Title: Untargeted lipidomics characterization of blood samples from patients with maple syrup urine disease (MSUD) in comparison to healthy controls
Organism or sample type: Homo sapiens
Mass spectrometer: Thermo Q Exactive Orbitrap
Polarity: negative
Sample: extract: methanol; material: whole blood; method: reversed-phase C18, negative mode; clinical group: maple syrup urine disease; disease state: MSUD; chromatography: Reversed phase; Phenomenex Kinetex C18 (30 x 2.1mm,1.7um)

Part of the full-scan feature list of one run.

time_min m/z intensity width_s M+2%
3.49 748.6451 1.6e5 4 -
3.52 928.7026 1.8e5 4 -
3.52 1069.9262 1.7e5 8 -
3.52 1015.7187 1.5e5 5 -
3.52 1139.8762 1.3e5 7 -
3.52 1125.8620 1.2e5 9 -
3.52 973.6676 9.9e4 6 -
3.52 1097.9562 9.3e4 8 -
3.52 1050.6700 9.0e4 4 -
3.52 1111.8463 7.8e4 6 -
3.54 737.4704 1.0e5 11 -
3.54 981.7255 1.0e5 7 -
3.56 760.6072 1.8e5 5 -
3.56 750.6610 1.8e5 5 -
3.56 713.5728 1.8e5 4 -
3.56 959.7941 1.5e5 2 -
3.56 986.8202 1.5e5 7 -
3.56 764.6771 1.2e5 6 -
3.56 365.1640 1.1e5 13 -
3.56 792.6721 9.1e4 8 -
3.56 970.7276 8.5e4 5 -
3.56 763.6643 7.3e4 5 -
3.56 944.7729 6.6e4 6 -
3.56 461.3331 4.7e4 19 -
3.57 964.7371 1.6e5 5 -
3.57 1153.8922 1.0e5 10 -
3.57 806.6869 8.6e4 4 -
3.57 425.1856 7.4e4 63 -
3.58 927.7556 1.7e5 6 -
3.58 727.6215 1.6e5 6 -
3.58 752.6773 1.6e5 6 -
3.58 729.6351 1.5e5 7 -
3.58 940.7349 1.3e5 4 -
3.58 306.2010 9.7e4 62 -
3.58 366.2214 6.7e4 67 -
3.58 1478.0030 5.5e4 3 -
3.61 932.9010 1.6e5 5 -
3.61 915.7582 1.4e5 3 -
3.61 813.6584 1.4e5 4 -
3.61 740.6760 1.0e5 3 -
